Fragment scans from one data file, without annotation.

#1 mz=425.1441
strong (>30%): 425.1441

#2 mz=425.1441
strong (>30%): 145.0658 157.1023 173.0970 171.0814 177.0558 143.0864 145.1022 113.0968 129.0708 155.0865 142.0785 159.0816 133.0657 173.0609 175.0399 163.0401 161.0609 141.0708 105.0704 169.1021 115.0550 128.0630 117.0706 149.0609 147.0816 119.0861 157.0659 111.0811
